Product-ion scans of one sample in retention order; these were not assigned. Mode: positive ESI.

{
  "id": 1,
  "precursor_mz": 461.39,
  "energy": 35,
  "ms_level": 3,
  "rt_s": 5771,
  "ms2": [[298.390, 70], [458.178, 100]]
}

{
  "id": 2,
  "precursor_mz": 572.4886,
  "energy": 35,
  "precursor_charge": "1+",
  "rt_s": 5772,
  "ms2": [[299.252, 17], [327.279, 62], [355.307, 11], [383.406, 33], [411.491, 15], [439.399, 100]]
}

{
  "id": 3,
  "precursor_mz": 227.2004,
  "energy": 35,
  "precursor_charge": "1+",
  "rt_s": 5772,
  "ms2": [[129.041, 3], [143.103, 5], [157.084, 4], [171.103, 5], [191.110, 29], [209.174, 100]]
}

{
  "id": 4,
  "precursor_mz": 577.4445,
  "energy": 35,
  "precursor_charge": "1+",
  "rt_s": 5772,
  "ms2": [[237.816, 3], [264.281, 3], [299.302, 3], [313.357, 2], [321.196, 16], [325.393, 4], [327.331, 14], [335.329, 2], [349.335, 62], [355.220, 8], [383.360, 10], [405.297, 42], [411.479, 14], [439.349, 71], [460.896, 4], [461.514, 100], [533.906, 3], [558.461, 7], [559.434, 13], [560.602, 4]]
}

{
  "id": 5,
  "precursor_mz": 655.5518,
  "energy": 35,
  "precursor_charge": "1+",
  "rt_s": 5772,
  "ms2": [[235.208, 8], [237.070, 6], [256.969, 3], [265.996, 13], [309.269, 4], [335.361, 4], [336.226, 10], [337.274, 50], [343.064, 6], [355.157, 42], [357.251, 3], [378.360, 4], [389.327, 4], [407.392, 12], [480.452, 7], [495.358, 7], [498.800, 15], [506.364, 2], [507.089, 6], [527.245, 7], [535.099, 18], [551.297, 9], [609.282, 18], [611.670, 12], [619.435, 100], [637.373, 66], [639.782, 6]]
}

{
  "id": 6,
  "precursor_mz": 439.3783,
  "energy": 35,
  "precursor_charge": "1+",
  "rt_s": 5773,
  "ms2": [[137.085, 14], [153.125, 4], [154.951, 100], [171.011, 4], [179.045, 6], [182.899, 19], [193.206, 5], [194.937, 3], [211.212, 83], [229.281, 6], [239.049, 27], [269.320, 3], [294.205, 7], [295.099, 9], [299.288, 4], [306.943, 2], [321.861, 7], [323.775, 3], [327.349, 12], [350.347, 11], [351.124, 5], [352.387, 7], [359.874, 10], [368.373, 5], [369.370, 6], [382.730, 2], [383.387, 68], [384.334, 15], [385.420, 2], [390.366, 2], [393.154, 6], [401.974, 2], [408.480, 3], [421.121, 65], [421.740, 21]]
}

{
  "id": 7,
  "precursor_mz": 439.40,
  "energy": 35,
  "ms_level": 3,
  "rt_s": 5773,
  "ms2": [[126.913, 4], [151.139, 12], [154.772, 51], [155.525, 6], [183.204, 22], [193.126, 11], [197.014, 4], [210.953, 100], [239.375, 14], [391.446, 3]]
}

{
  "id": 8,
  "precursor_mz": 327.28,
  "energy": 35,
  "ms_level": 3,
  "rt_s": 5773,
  "ms2": [[94.779, 4], [98.952, 23], [155.001, 100], [173.215, 2]]
}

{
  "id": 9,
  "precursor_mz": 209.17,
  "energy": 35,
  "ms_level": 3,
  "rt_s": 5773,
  "ms2": [[95.052, 3], [109.078, 5], [110.939, 2], [120.950, 3], [134.994, 6], [149.092, 5], [191.124, 100]]
}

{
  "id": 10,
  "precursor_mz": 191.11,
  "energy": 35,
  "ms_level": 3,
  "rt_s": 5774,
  "ms2": [[66.885, 2], [80.993, 6], [94.906, 22], [107.003, 17], [109.004, 32], [120.997, 54], [122.953, 2], [135.084, 100], [149.032, 63], [163.065, 19]]
}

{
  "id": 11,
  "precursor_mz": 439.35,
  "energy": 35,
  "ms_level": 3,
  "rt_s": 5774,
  "ms2": [[155.278, 85], [210.879, 39], [239.380, 51], [380.300, 100]]
}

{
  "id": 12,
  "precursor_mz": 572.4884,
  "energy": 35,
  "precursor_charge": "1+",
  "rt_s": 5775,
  "ms2": [[299.304, 21], [327.252, 61], [355.404, 14], [383.339, 32], [411.390, 18], [439.390, 100]]
}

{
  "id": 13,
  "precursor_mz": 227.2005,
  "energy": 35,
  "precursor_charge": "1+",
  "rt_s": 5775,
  "ms2": [[143.067, 4], [157.062, 3], [171.137, 5], [185.078, 2], [191.102, 23], [209.132, 100]]
}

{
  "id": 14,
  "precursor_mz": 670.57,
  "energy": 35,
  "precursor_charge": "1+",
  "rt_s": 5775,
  "ms2": [[355.313, 18], [383.320, 11], [397.367, 24], [425.412, 19], [465.289, 4], [521.553, 2], [537.545, 22], [565.596, 100], [651.695, 5], [653.025, 60]]
}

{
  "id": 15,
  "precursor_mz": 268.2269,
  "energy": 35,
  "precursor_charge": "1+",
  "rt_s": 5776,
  "ms2": [[81.047, 27], [139.955, 45], [150.885, 47], [220.101, 36], [221.908, 100], [222.813, 26], [227.089, 59]]
}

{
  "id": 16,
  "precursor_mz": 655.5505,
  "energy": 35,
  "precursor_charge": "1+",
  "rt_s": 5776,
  "ms2": [[242.996, 9], [245.151, 6], [262.996, 27], [305.180, 17], [327.336, 20], [336.315, 44], [337.188, 42], [341.359, 34], [354.271, 22], [356.349, 11], [375.465, 39], [385.227, 6], [391.170, 35], [401.150, 7], [432.174, 12], [455.297, 26], [505.707, 10], [518.234, 9], [521.325, 84], [522.465, 77], [524.501, 31], [528.504, 26], [591.610, 13], [593.463, 31], [599.778, 8], [600.674, 16], [608.112, 8], [610.920, 29], [619.411, 100], [620.744, 25], [636.774, 64], [637.670, 61]]
}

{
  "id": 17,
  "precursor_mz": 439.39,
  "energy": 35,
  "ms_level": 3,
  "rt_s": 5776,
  "ms2": [[129.107, 3], [137.083, 12], [154.983, 69], [169.016, 2], [173.417, 2], [183.116, 14], [192.731, 3], [211.073, 100], [221.320, 3], [238.882, 21], [241.237, 3], [267.050, 2], [285.151, 6]]
}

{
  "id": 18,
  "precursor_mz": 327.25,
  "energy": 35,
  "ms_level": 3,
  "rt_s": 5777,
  "ms2": [[95.055, 3], [98.887, 12], [137.049, 8], [155.025, 100], [183.107, 3], [211.186, 2], [229.360, 2]]
}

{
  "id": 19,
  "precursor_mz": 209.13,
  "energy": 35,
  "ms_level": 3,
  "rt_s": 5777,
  "ms2": [[95.055, 7], [109.085, 3], [110.979, 4], [120.946, 4], [123.037, 2], [135.095, 9], [137.063, 4], [148.998, 5], [153.012, 2], [191.195, 100]]
}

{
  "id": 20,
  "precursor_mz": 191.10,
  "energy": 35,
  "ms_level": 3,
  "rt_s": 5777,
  "ms2": [[80.987, 2], [92.922, 4], [94.948, 16], [107.031, 11], [109.150, 8], [120.899, 41], [123.084, 6], [135.096, 100], [149.143, 75], [162.997, 15]]
}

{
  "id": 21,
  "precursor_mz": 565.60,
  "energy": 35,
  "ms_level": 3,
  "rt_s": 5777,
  "ms2": [[193.001, 8], [245.127, 75], [253.127, 23], [262.849, 29], [263.453, 26], [281.268, 100], [295.133, 32], [441.488, 25]]
}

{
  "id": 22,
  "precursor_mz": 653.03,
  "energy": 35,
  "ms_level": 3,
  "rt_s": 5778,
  "ms2": [[234.272, 32], [488.349, 61], [498.322, 25], [624.618, 100]]
}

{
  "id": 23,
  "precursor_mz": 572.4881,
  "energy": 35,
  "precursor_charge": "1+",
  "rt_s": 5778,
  "ms2": [[299.305, 16], [327.326, 61], [355.355, 12], [383.342, 29], [411.436, 16], [439.393, 100], [467.504, 2]]
}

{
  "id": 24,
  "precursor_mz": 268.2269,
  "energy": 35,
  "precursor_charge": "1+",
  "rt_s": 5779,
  "ms2": [[111.004, 19], [111.904, 25], [118.068, 29], [122.858, 16], [135.125, 10], [182.231, 43], [218.922, 45], [224.058, 17], [227.056, 93], [251.186, 100]]
}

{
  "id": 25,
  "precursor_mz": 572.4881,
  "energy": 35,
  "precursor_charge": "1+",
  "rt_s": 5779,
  "ms2": [[299.260, 18], [300.265, 2], [327.255, 66], [328.310, 9], [355.336, 11], [356.379, 2], [383.356, 36], [384.429, 6], [411.410, 13], [412.429, 3], [439.438, 100], [440.439, 20], [467.531, 2]]
}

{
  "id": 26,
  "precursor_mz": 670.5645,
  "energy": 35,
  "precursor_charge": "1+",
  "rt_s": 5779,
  "ms2": [[355.356, 25], [383.433, 21], [397.428, 37], [411.446, 4], [425.474, 33], [509.507, 3], [537.532, 32], [549.666, 2], [565.576, 100], [651.634, 7], [653.071, 64]]
}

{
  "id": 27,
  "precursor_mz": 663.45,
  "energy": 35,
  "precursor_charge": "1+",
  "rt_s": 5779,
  "ms2": [[495.302, 4], [551.320, 50], [607.351, 100]]
}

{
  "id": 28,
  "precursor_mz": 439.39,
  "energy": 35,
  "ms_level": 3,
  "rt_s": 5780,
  "ms2": [[126.924, 7], [137.001, 12], [149.529, 2], [154.995, 79], [178.496, 2], [179.437, 3], [183.116, 34], [193.154, 4], [211.130, 100], [229.470, 4], [239.159, 40]]
}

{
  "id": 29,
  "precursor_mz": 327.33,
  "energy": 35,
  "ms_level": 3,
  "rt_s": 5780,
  "ms2": [[98.895, 16], [137.042, 5], [154.953, 100], [173.186, 7]]
}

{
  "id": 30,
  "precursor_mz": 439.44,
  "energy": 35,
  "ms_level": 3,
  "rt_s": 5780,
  "ms2": [[136.930, 18], [151.046, 4], [154.971, 80], [165.052, 3], [173.138, 4], [179.116, 6], [183.063, 14], [211.098, 100], [221.176, 2], [229.219, 8], [239.134, 36]]
}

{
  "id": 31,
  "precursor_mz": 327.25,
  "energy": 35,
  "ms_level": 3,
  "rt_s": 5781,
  "ms2": [[94.864, 7], [98.914, 26], [127.191, 2], [136.980, 8], [154.931, 100], [173.127, 4], [177.452, 7], [229.246, 2]]
}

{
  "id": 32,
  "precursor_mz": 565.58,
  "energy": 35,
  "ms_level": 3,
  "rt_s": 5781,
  "ms2": [[217.174, 82], [245.395, 37], [253.249, 100], [263.353, 73], [281.069, 58]]
}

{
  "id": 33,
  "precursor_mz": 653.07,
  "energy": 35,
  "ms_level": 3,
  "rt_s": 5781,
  "ms2": [[195.245, 83], [333.306, 100], [383.558, 52], [466.471, 65]]
}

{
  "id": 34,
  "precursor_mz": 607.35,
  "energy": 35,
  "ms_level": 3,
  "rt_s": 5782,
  "ms2": [[495.385, 34], [551.409, 100]]
}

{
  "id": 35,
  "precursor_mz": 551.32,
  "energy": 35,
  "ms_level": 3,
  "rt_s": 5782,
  "ms2": [[439.152, 3], [495.328, 100]]
}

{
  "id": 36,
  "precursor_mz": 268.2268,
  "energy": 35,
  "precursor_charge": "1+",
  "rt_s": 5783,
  "ms2": [[125.889, 18], [163.077, 11], [207.891, 26], [212.131, 15], [222.242, 100], [227.127, 78], [236.078, 9], [250.113, 31], [259.856, 19]]
}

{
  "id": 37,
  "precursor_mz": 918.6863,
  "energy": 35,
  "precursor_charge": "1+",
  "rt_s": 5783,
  "ms2": [[353.394, 4], [436.459, 4], [464.310, 3], [476.367, 3], [508.385, 4], [536.536, 5], [552.664, 8], [558.315, 4], [570.164, 5], [576.713, 33], [577.415, 23], [578.030, 5], [595.374, 4], [613.447, 4], [640.374, 8], [651.487, 17], [699.136, 3], [700.470, 5], [744.673, 6], [818.910, 8], [819.932, 3], [833.591, 15], [843.759, 6], [861.305, 4], [883.538, 5], [900.617, 49], [901.657, 100]]
}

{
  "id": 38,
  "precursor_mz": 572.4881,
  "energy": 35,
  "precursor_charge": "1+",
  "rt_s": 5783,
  "ms2": [[299.277, 25], [300.329, 4], [327.278, 63], [328.282, 18], [355.304, 11], [356.400, 3], [383.358, 33], [384.332, 10], [411.349, 19], [412.443, 5], [439.418, 100], [440.410, 35]]
}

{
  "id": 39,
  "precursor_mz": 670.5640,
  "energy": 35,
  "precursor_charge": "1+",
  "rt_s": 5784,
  "ms2": [[355.362, 28], [369.832, 3], [383.383, 15], [397.286, 34], [411.506, 5], [425.439, 34], [495.681, 2], [537.463, 18], [565.582, 100], [651.777, 2], [652.762, 34], [653.422, 17]]
}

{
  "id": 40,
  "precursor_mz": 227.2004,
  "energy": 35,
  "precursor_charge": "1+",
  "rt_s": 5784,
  "ms2": [[129.121, 2], [143.116, 3], [144.056, 4], [156.969, 2], [158.077, 3], [171.992, 6], [192.181, 27], [210.065, 100]]
}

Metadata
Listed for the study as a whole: food metagenome, blank sample
Mass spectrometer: LTQ-FT (Thermo Fisher Scientific)
Sample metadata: food: Cheese (Parmesan); organism: food metagenome
Title: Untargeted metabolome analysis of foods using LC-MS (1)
